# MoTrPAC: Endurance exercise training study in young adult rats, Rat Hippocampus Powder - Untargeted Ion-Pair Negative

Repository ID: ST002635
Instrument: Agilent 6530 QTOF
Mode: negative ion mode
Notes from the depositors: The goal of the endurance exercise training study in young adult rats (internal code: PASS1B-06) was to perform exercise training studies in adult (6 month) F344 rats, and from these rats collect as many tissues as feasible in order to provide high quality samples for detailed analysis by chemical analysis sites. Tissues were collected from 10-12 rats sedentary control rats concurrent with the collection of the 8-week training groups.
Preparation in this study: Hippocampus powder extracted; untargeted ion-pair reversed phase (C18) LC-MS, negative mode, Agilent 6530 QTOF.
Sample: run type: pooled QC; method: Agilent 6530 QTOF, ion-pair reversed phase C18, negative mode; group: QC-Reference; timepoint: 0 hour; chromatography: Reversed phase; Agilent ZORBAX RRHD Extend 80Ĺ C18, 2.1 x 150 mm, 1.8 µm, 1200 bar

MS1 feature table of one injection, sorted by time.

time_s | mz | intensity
887 | 1034.009 | 8.0e2
887 | 1084.225 | 7.5e2
887 | 935.987 | 7.4e2
887 | 1048.014 | 6.8e2
888 | 822.611 | 1.7e3
888 | 659.340 | 1.6e3
888 | 1090.994 | 1.1e3
888 | 988.016 | 8.3e2
888 | 999.253 | 7.5e2
888 | 1087.022 | 7.3e2
889 | 531.274 | 1.7e3
889 | 495.334 | 1.6e3
889 | 668.627 | 1.2e3
889 | 1058.017 | 7.6e2
889 | 587.371 | 7.5e2
889 | 805.625 | 7.5e2
889 | 662.336 | 7.0e2
890 | 386.238 | 2.3e3
890 | 581.120 | 2.0e3
890 | 738.280 | 1.5e3
890 | 674.360 | 1.4e3
890 | 553.334 | 1.2e3
890 | 605.248 | 9.8e2
890 | 1116.034 | 9.5e2
890 | 522.302 | 8.4e2
890 | 823.256 | 8.3e2
890 | 790.586 | 8.3e2
890 | 760.337 | 6.3e2
890 | 870.557 | 6.1e2
891 | 507.272 | 2.0e3
891 | 666.098 | 2.0e3
891 | 489.191 | 1.5e3
891 | 818.500 | 1.2e3
891 | 574.169 | 1.1e3
891 | 621.393 | 1.0e3
891 | 577.143 | 1.0e3
891 | 571.193 | 8.1e2
891 | 853.586 | 8.0e2
891 | 744.319 | 7.3e2
891 | 659.151 | 6.8e2
892 | 826.471 | 1.5e3
892 | 520.267 | 1.3e3
892 | 669.297 | 1.0e3
892 | 554.005 | 8.8e2
892 | 592.254 | 7.0e2
893 | 492.166 | 1.4e3
893 | 571.333 | 1.2e3
893 | 848.450 | 7.4e2
894 | 1098.246 | 1.8e3
894 | 759.338 | 1.3e3
894 | 582.117 | 9.6e2
894 | 640.284 | 9.1e2
894 | 112.986 | 7.8e2
894 | 551.031 | 6.5e2
895 | 1013.267 | 2.1e3
895 | 667.625 | 1.9e3
895 | 1183.222 | 1.7e3
895 | 929.494 | 1.2e3
895 | 852.584 | 1.1e3
895 | 495.328 | 1.0e3
895 | 1178.026 | 7.3e2
895 | 415.350 | 6.4e2
896 | 892.516 | 1.6e3
896 | 714.297 | 1.5e3
896 | 524.280 | 1.5e3
896 | 435.210 | 1.4e3
896 | 495.301 | 1.4e3
896 | 558.302 | 9.5e2
896 | 1160.020 | 6.3e2
897 | 884.252 | 1.3e3
897 | 799.275 | 1.0e3
898 | 953.493 | 2.3e3
898 | 1038.470 | 2.2e3
898 | 670.233 | 2.1e3
898 | 755.209 | 1.6e3
898 | 1123.450 | 1.3e3
898 | 840.188 | 1.2e3
898 | 475.328 | 1.1e3
898 | 925.165 | 1.1e3
898 | 854.501 | 9.9e2
898 | 825.230 | 9.8e2
898 | 1128.584 | 8.8e2
898 | 528.273 | 8.6e2
898 | 969.226 | 8.4e2
898 | 567.328 | 8.2e2
898 | 1010.143 | 8.2e2
898 | 824.612 | 7.5e2
898 | 740.256 | 7.3e2
898 | 141.017 | 7.2e2
898 | 618.298 | 7.2e2
898 | 528.473 | 7.1e2
898 | 1091.648 | 6.7e2
898 | 910.216 | 6.6e2
899 | 279.233 | 1.8e3
899 | 582.280 | 1.3e3
899 | 1043.610 | 1.3e3
899 | 766.349 | 8.6e2
900 | 572.308 | 2.2e3
900 | 942.101 | 1.9e3
900 | 540.331 | 1.6e3
900 | 769.326 | 1.5e3
900 | 772.302 | 1.3e3
900 | 787.611 | 1.2e3
900 | 528.309 | 1.0e3
900 | 556.982 | 7.8e2
900 | 854.301 | 7.8e2
900 | 1052.334 | 6.9e2
900 | 1180.087 | 6.1e2
901 | 742.354 | 1.6e3
901 | 497.316 | 1.5e3
901 | 561.256 | 1.3e3
901 | 541.333 | 1.1e3
901 | 644.342 | 1.1e3
901 | 327.195 | 1.0e3
901 | 646.235 | 1.0e3
901 | 728.646 | 9.7e2
901 | 731.214 | 9.2e2
901 | 526.290 | 6.4e2
902 | 570.326 | 2.2e3
902 | 745.327 | 1.7e3
902 | 882.533 | 1.6e3
902 | 421.204 | 1.4e3
902 | 558.291 | 1.3e3
902 | 830.499 | 1.2e3
902 | 882.617 | 1.2e3
902 | 1121.678 | 1.1e3
902 | 608.346 | 8.9e2
902 | 542.303 | 8.5e2
902 | 425.181 | 7.9e2
902 | 915.280 | 6.7e2
902 | 390.310 | 6.6e2
902 | 840.485 | 6.3e2
903 | 943.509 | 1.8e3
903 | 337.204 | 1.6e3
903 | 1028.487 | 1.4e3
903 | 748.300 | 1.2e3
903 | 1097.675 | 1.1e3
903 | 833.280 | 1.1e3
903 | 519.365 | 9.0e2
903 | 788.614 | 8.7e2
903 | 1014.469 | 8.2e2
903 | 827.326 | 7.3e2
903 | 930.491 | 7.1e2
903 | 1106.011 | 7.1e2
903 | 588.334 | 6.5e2
904 | 594.132 | 2.2e3
904 | 764.086 | 1.8e3
904 | 1019.019 | 1.6e3
904 | 584.342 | 9.2e2
904 | 806.621 | 8.7e2
905 | 509.155 | 2.5e3
905 | 934.044 | 1.6e3
905 | 791.592 | 8.6e2
905 | 1113.464 | 8.5e2
905 | 498.319 | 7.1e2
907 | 632.292 | 7.3e2
908 | 1176.074 | 1.5e3
909 | 639.276 | 2.5e3
910 | 585.308 | 7.4e2
912 | 603.405 | 2.3e3
912 | 1122.996 | 1.2e3
912 | 484.277 | 1.0e3
912 | 823.614 | 9.5e2
912 | 481.126 | 8.0e2
912 | 545.283 | 7.5e2
912 | 1005.007 | 6.5e2
913 | 571.853 | 1.4e3
913 | 730.311 | 1.4e3
913 | 727.644 | 1.4e3
913 | 497.314 | 1.2e3
913 | 692.315 | 1.1e3
913 | 713.352 | 9.4e2
913 | 628.359 | 8.6e2
913 | 1030.210 | 7.9e2
913 | 469.030 | 6.6e2
913 | 566.098 | 6.1e2
914 | 549.321 | 2.4e3
914 | 716.258 | 2.1e3
914 | 301.218 | 2.1e3
914 | 760.429 | 1.4e3
914 | 886.212 | 1.4e3
914 | 668.314 | 1.4e3
914 | 719.273 | 1.4e3
914 | 570.332 | 1.4e3
914 | 804.254 | 1.4e3
914 | 889.232 | 1.3e3
914 | 801.233 | 1.3e3
914 | 667.625 | 1.3e3
914 | 316.921 | 1.3e3
914 | 868.065 | 1.1e3
914 | 974.209 | 1.1e3
914 | 947.245 | 1.1e3
914 | 297.154 | 9.8e2
914 | 862.270 | 9.2e2
914 | 673.368 | 8.7e2
914 | 1008.220 | 8.5e2
914 | 1141.140 | 8.3e2
914 | 327.195 | 8.2e2
914 | 971.190 | 7.9e2
914 | 402.296 | 7.0e2
